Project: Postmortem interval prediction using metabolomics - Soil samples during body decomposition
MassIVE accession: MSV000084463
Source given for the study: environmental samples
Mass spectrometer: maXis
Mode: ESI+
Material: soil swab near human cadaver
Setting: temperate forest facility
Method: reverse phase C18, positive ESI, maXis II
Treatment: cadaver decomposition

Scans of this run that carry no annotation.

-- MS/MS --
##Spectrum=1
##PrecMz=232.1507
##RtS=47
83.053 [5] | 98.061 [5] | 169.084 [3] |
173.067 [4] | 173.085 [3] | 189.005 [5] |
193.047 [3] | 204.997 [4] | 206.059 [2] |
213.078 [6] | 214.066 [4] | 214.119 [5] |
228.986 [3] | 232.154 [100]

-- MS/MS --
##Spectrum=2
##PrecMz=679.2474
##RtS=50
181.029 [1] | 209.066 [2] | 271.018 [2] |
287.019 [2] | 307.002 [2] | 317.114 [2] |
334.241 [2] | 337.036 [4] | 337.101 [48] |
338.113 [7] | 339.090 [2] | 364.949 [2] |
365.064 [9] | 365.134 [100] | 366.066 [3] |
366.140 [19] | 367.150 [3] | 394.081 [2]

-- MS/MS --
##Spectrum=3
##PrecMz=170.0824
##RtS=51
111.034 [67] | 124.080 [64] | 127.110 [100] |
133.098 [88] | 152.115 [76] | 162.016 [64]

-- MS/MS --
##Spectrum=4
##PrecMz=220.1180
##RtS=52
103.067 [19] | 105.036 [15] | 149.023 [18] |
153.993 [14] | 155.070 [10] | 171.028 [12] |
175.065 [11] | 184.101 [7] | 184.999 [9] |
189.915 [12] | 191.061 [4] | 202.097 [15] |
202.150 [8] | 203.074 [12] | 215.012 [8] |
220.122 [100]

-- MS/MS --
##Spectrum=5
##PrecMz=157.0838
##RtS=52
151.964 [10] | 157.083 [100]

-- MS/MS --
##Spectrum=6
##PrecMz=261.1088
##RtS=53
113.060 [100] | 129.113 [38] | 173.068 [82] |
237.045 [85] | 245.141 [100] | 245.232 [74]

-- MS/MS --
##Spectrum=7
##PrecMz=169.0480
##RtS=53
95.055 [11] | 124.071 [23] | 125.045 [10] |
169.048 [100]

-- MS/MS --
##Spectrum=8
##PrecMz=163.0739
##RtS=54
94.073 [11] | 98.056 [7] | 103.039 [8] |
105.036 [27] | 119.088 [3] | 143.038 [8] |
163.073 [100]

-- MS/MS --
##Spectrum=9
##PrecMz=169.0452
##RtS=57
124.072 [100]

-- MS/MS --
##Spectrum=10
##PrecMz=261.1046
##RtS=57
107.049 [75] | 132.105 [52] | 145.082 [58] |
149.028 [60] | 163.082 [84] | 171.030 [100] |
179.073 [85] | 200.151 [90] | 219.053 [81] |
221.044 [52] | 221.144 [54] | 227.163 [73] |
237.038 [70] | 243.091 [72] | 243.128 [78] |
244.076 [81] | 245.119 [90]

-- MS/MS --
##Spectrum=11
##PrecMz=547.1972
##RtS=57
214.989 [3] | 216.132 [3] | 218.947 [3] |
231.173 [4] | 233.061 [7] | 234.077 [6] |
234.139 [5] | 333.198 [3] | 337.036 [12] |
337.102 [100] | 338.113 [26] | 339.092 [4] |
339.232 [3] | 351.122 [3] | 359.112 [3] |
370.058 [2] | 451.096 [2] | 522.756 [2]

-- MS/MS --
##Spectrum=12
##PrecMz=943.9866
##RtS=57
116.074 [12] | 319.139 [9] | 339.184 [8] |
347.030 [10] | 361.977 [11] | 365.137 [11] |
423.166 [11] | 589.043 [9] | 637.503 [10] |
722.042 [10] | 744.337 [5] | 790.755 [5] |
802.221 [8] | 840.224 [3] | 902.023 [13] |
924.477 [3] | 941.258 [7] | 943.995 [100]

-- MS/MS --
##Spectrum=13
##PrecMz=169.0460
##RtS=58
122.106 [12] | 127.071 [11] | 140.070 [12] |
141.050 [12] | 151.076 [11] | 151.098 [11] |
153.061 [11] | 169.046 [100]

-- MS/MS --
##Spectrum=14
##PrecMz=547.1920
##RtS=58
213.980 [3] | 233.081 [17] | 251.086 [4] |
303.042 [4] | 321.128 [4] | 336.944 [4] |
336.985 [3] | 337.034 [6] | 337.103 [100] |
338.044 [3] | 338.097 [14] | 339.105 [4] |
360.066 [4] | 365.077 [3] | 385.118 [4] |
480.521 [4] | 513.187 [3] | 545.111 [4]

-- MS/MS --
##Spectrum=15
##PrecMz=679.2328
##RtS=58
163.072 [2] | 255.043 [2] | 335.192 [2] |
337.027 [2] | 337.102 [73] | 338.059 [2] |
338.105 [9] | 339.089 [3] | 363.058 [2] |
365.134 [100] | 366.067 [1] | 366.140 [20] |
367.121 [2] | 367.148 [3] | 368.155 [2] |
370.011 [2] | 373.026 [2] | 543.144 [2]

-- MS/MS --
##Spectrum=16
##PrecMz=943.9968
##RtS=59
265.237 [7] | 302.983 [5] | 368.439 [8] |
372.911 [4] | 393.307 [3] | 436.983 [5] |
464.088 [5] | 521.023 [3] | 565.164 [5] |
567.117 [3] | 568.175 [4] | 646.806 [6] |
746.324 [6] | 786.861 [4] | 902.020 [5] |
940.384 [2] | 943.994 [100]

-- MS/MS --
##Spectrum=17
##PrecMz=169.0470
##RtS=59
123.084 [7] | 126.991 [10] | 169.049 [100]

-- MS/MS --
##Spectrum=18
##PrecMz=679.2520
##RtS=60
243.095 [2] | 260.788 [1] | 331.067 [2] |
337.105 [57] | 338.030 [2] | 338.110 [11] |
339.111 [3] | 340.102 [1] | 363.028 [1] |
365.051 [3] | 365.135 [100] | 366.074 [4] |
366.135 [31] | 367.068 [1] | 367.093 [1] |
367.143 [5] | 367.307 [1] | 557.235 [2]

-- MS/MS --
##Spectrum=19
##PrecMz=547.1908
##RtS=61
185.090 [6] | 231.015 [5] | 233.051 [11] |
233.078 [16] | 234.081 [7] | 307.002 [5] |
312.099 [5] | 337.103 [100] | 338.105 [41] |
339.120 [4] | 340.073 [5] | 354.066 [5] |
361.119 [4] | 365.111 [10] | 371.170 [6] |
411.300 [4] | 444.099 [5] | 509.111 [5]

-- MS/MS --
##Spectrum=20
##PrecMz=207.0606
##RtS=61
105.035 [22] | 106.039 [16] | 197.020 [14] |
204.047 [17] | 207.062 [100]

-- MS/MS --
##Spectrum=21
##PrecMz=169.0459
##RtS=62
105.966 [7] | 109.028 [14] | 122.105 [8] |
123.068 [9] | 125.100 [12] | 137.016 [8] |
149.968 [6] | 151.073 [9] | 169.047 [100]

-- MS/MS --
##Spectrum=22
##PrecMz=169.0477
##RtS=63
105.038 [4] | 125.057 [17] | 151.100 [4] |
163.000 [14] | 165.008 [12] | 169.046 [100]

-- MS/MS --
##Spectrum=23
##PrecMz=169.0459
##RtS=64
81.068 [13] | 95.050 [12] | 107.080 [9] |
141.057 [5] | 160.882 [14] | 160.985 [14] |
169.046 [100]

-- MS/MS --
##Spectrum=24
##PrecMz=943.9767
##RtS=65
285.060 [5] | 361.172 [4] | 375.095 [7] |
409.073 [4] | 421.975 [4] | 439.073 [5] |
450.875 [4] | 452.466 [6] | 480.233 [8] |
494.457 [6] | 587.986 [4] | 622.999 [4] |
685.339 [5] | 714.042 [6] | 815.092 [7] |
878.278 [6] | 923.539 [4] | 943.983 [100]

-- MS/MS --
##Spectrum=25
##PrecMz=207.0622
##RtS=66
91.051 [12] | 105.035 [18] | 160.994 [22] |
191.027 [16] | 207.061 [100]

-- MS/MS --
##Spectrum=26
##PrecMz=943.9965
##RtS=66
127.097 [2] | 132.988 [4] | 321.884 [5] |
395.033 [7] | 417.044 [3] | 431.054 [3] |
433.924 [6] | 453.299 [2] | 494.076 [4] |
566.945 [5] | 571.418 [7] | 638.990 [5] |
657.991 [3] | 763.415 [4] | 789.881 [5] |
830.160 [2] | 896.799 [4] | 943.983 [100]

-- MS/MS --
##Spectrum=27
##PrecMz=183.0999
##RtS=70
89.940 [17] | 95.088 [16] | 97.972 [9] |
125.035 [15] | 125.064 [11] | 141.958 [27] |
155.097 [9] | 159.964 [18] | 164.077 [11] |
164.106 [5] | 165.053 [14] | 165.087 [10] |
177.974 [9] | 178.982 [8] | 183.101 [100]

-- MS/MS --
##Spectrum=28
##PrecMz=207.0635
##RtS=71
105.036 [12] | 111.076 [3] | 160.100 [8] |
160.998 [4] | 197.016 [7] | 207.060 [100]

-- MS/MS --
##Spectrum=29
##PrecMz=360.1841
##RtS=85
105.030 [9] | 163.037 [8] | 163.077 [100] |
164.057 [34] | 164.077 [17] | 179.063 [7] |
188.061 [12] | 199.057 [9] | 252.070 [10] |
257.187 [8] | 358.255 [6]

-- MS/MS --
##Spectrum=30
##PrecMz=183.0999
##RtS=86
109.049 [4] | 118.941 [3] | 124.080 [6] |
159.937 [6] | 159.969 [34] | 164.076 [4] |
167.100 [5] | 177.961 [6] | 181.009 [5] |
183.097 [100]

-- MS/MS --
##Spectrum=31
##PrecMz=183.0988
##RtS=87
113.959 [86] | 124.033 [77] | 137.090 [30] |
144.147 [14] | 159.975 [100] | 165.089 [66]

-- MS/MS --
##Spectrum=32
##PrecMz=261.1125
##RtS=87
128.070 [11] | 132.099 [16] | 189.142 [13] |
227.111 [8] | 228.093 [8] | 228.130 [5] |
237.013 [5] | 243.129 [6] | 244.116 [7] |
244.167 [5] | 254.916 [6] | 259.257 [8] |
261.112 [100]

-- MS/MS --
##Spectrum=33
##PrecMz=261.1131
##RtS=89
132.112 [73] | 143.107 [75] | 196.121 [51] |
200.122 [54] | 202.001 [48] | 226.118 [100] |
228.116 [39] | 235.073 [61] | 237.120 [54] |
244.118 [40] | 254.953 [30]

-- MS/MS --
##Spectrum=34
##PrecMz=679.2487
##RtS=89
217.058 [2] | 336.992 [2] | 337.040 [6] |
337.105 [72] | 338.060 [4] | 338.107 [9] |
339.119 [3] | 343.404 [2] | 365.009 [2] |
365.136 [100] | 365.997 [2] | 366.073 [4] |
366.139 [29] | 367.142 [2] | 395.056 [2] |
429.175 [1] | 446.155 [2] | 677.322 [2]

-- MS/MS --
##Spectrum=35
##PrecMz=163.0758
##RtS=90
105.033 [33] | 105.086 [4] | 127.075 [10] |
163.072 [100]

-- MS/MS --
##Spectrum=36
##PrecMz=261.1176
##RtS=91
132.091 [20] | 139.070 [9] | 165.048 [5] |
183.097 [12] | 209.014 [7] | 233.036 [11] |
244.134 [7] | 261.119 [100]

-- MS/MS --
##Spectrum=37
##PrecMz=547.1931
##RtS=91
189.020 [4] | 198.118 [5] | 209.078 [4] |
214.032 [5] | 215.006 [5] | 233.039 [7] |
233.080 [13] | 234.079 [8] | 245.037 [4] |
247.912 [4] | 291.103 [4] | 315.127 [4] |
337.101 [100] | 338.106 [24] | 339.109 [8] |
365.144 [5] | 366.155 [4] | 428.969 [4]

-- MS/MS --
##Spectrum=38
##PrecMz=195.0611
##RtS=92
123.107 [8] | 125.077 [12] | 165.068 [10] |
177.172 [7] | 195.064 [100]

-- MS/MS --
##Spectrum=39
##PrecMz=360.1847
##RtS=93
105.028 [5] | 143.083 [8] | 154.058 [16] |
155.065 [15] | 155.084 [15] | 163.074 [100] |
164.055 [9] | 193.138 [10] | 199.013 [6] |
251.136 [8] | 280.825 [7] | 340.231 [14] |
344.093 [7] | 349.135 [6]

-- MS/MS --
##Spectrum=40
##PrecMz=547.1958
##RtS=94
163.068 [4] | 180.093 [5] | 233.088 [9] |
234.082 [8] | 262.012 [5] | 287.051 [4] |
311.051 [4] | 331.109 [5] | 337.055 [19] |
337.100 [100] | 338.029 [4] | 338.091 [18] |
338.112 [15] | 365.126 [4] | 374.046 [4] |
377.078 [4] | 485.100 [4] | 513.125 [4]

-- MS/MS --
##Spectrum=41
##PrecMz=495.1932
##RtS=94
188.165 [7] | 211.029 [6] | 211.061 [8] |
229.042 [7] | 233.055 [5] | 261.139 [7] |
269.979 [5] | 287.115 [10] | 323.114 [8] |
337.014 [20] | 337.049 [22] | 337.103 [100] |
338.077 [6] | 338.109 [27] | 339.111 [11] |
341.028 [7] | 391.223 [6] | 477.154 [6]

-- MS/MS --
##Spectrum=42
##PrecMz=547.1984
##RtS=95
171.142 [4] | 201.044 [3] | 206.142 [4] |
230.067 [6] | 233.079 [15] | 244.047 [5] |
336.987 [5] | 337.035 [5] | 337.102 [100] |
338.102 [20] | 339.101 [8] | 355.034 [3] |
365.089 [3] | 365.134 [7] | 370.973 [3] |
387.063 [4] | 450.107 [3] | 527.128 [3]

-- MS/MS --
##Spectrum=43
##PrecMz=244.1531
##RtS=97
91.056 [14] | 140.079 [11] | 165.081 [15] |
166.130 [20] | 184.090 [17] | 184.132 [19] |
189.854 [14] | 191.108 [17] | 197.070 [14] |
205.067 [12] | 215.064 [12] | 221.062 [16] |
228.005 [18] | 228.164 [19] | 235.088 [15] |
244.153 [100]

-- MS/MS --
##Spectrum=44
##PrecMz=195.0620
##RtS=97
155.093 [12] | 160.992 [7] | 195.061 [100]

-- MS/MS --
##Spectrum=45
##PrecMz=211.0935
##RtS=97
104.984 [33] | 105.020 [22] | 105.038 [63] |
149.057 [100] | 150.061 [25] | 167.040 [28]

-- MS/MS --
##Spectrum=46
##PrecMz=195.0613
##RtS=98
125.052 [8] | 133.090 [9] | 151.038 [12] |
176.095 [12] | 195.060 [100]

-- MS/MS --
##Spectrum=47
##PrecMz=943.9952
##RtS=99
233.029 [4] | 286.055 [10] | 299.908 [14] |
307.014 [14] | 377.896 [7] | 424.468 [13] |
502.003 [7] | 507.101 [7] | 597.083 [7] |
657.967 [11] | 661.297 [9] | 663.337 [4] |
729.985 [8] | 761.933 [7] | 790.003 [3] |
941.036 [7] | 943.994 [100]

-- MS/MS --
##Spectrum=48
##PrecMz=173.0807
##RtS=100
111.046 [19] | 125.992 [51] | 126.105 [56] |
127.072 [76] | 137.040 [28] | 143.991 [38] |
146.062 [50] | 149.990 [100] | 150.018 [79] |
154.076 [33] | 155.066 [35] | 156.107 [57]

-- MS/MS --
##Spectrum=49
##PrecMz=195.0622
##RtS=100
171.978 [4] | 177.113 [11] | 190.947 [8] |
195.059 [100]

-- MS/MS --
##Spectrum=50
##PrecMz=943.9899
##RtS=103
183.044 [86] | 232.131 [99] | 356.440 [24] |
373.922 [36] | 418.856 [41] | 485.752 [40] |
545.959 [100] | 632.948 [57] | 741.264 [41] |
770.022 [47] | 773.037 [50] | 901.991 [90]

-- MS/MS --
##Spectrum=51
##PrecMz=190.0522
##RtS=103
127.050 [6] | 129.049 [6] | 137.038 [11] |
162.033 [18] | 162.054 [22] | 173.082 [5] |
181.035 [14] | 190.053 [100]

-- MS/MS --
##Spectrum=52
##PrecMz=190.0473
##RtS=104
125.092 [17] | 130.867 [12] | 162.052 [24] |
162.211 [5] | 173.082 [21] | 190.045 [100]

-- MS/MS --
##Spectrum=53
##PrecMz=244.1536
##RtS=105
137.059 [10] | 166.113 [18] | 167.116 [29] |
181.035 [23] | 182.053 [17] | 184.135 [29] |
199.030 [13] | 199.087 [14] | 207.061 [20] |
210.079 [20] | 216.056 [17] | 227.077 [14] |
230.107 [15] | 237.985 [10] | 244.153 [100]

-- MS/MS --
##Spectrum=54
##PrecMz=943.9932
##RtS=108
149.047 [7] | 236.815 [4] | 250.866 [4] |
287.065 [8] | 291.029 [4] | 449.111 [8] |
521.161 [9] | 523.122 [4] | 603.161 [7] |
605.145 [7] | 629.244 [8] | 657.934 [7] |
663.206 [8] | 663.343 [7] | 677.970 [6] |
789.979 [3] | 934.605 [4] | 943.990 [100]

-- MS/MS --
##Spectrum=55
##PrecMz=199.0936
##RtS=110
106.038 [14] | 125.090 [6] | 139.070 [4] |
153.093 [9] | 176.011 [12] | 181.081 [14] |
181.127 [12] | 183.176 [12] | 199.090 [100]

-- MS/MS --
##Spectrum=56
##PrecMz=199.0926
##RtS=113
106.029 [7] | 110.925 [2] | 157.055 [7] |
163.078 [13] | 183.107 [9] | 183.164 [2] |
199.091 [100]

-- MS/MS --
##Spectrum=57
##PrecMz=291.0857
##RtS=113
107.057 [4] | 114.005 [14] | 123.046 [26] |
130.048 [16] | 139.019 [18] | 139.039 [46] |
140.049 [21] | 159.070 [11] | 163.025 [14] |
163.046 [10] | 179.069 [13] | 190.099 [10] |
223.092 [6] | 237.155 [13] | 239.124 [22] |
244.160 [19] | 273.063 [12] | 291.082 [100]

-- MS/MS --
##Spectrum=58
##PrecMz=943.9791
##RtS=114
273.049 [9] | 290.153 [10] | 336.110 [15] |
388.040 [12] | 398.921 [10] | 425.090 [8] |
431.104 [10] | 498.485 [14] | 505.197 [9] |
506.056 [9] | 507.154 [11] | 596.815 [11] |
633.300 [10] | 635.078 [10] | 729.007 [11] |
737.159 [15] | 902.000 [10] | 943.987 [100]

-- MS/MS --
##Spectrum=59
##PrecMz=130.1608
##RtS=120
130.028 [16] | 130.055 [12] | 130.083 [17] |
130.131 [13] | 130.161 [100]

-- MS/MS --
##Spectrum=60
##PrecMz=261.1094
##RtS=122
95.050 [56] | 105.036 [53] | 146.013 [41] |
146.047 [55] | 149.087 [36] | 165.092 [65] |
184.135 [100] | 188.102 [39] | 196.142 [32] |
198.138 [28] | 199.023 [39] | 214.143 [66] |
216.096 [43] | 217.050 [54] | 221.021 [39] |
225.125 [54] | 242.128 [41] | 243.120 [26]
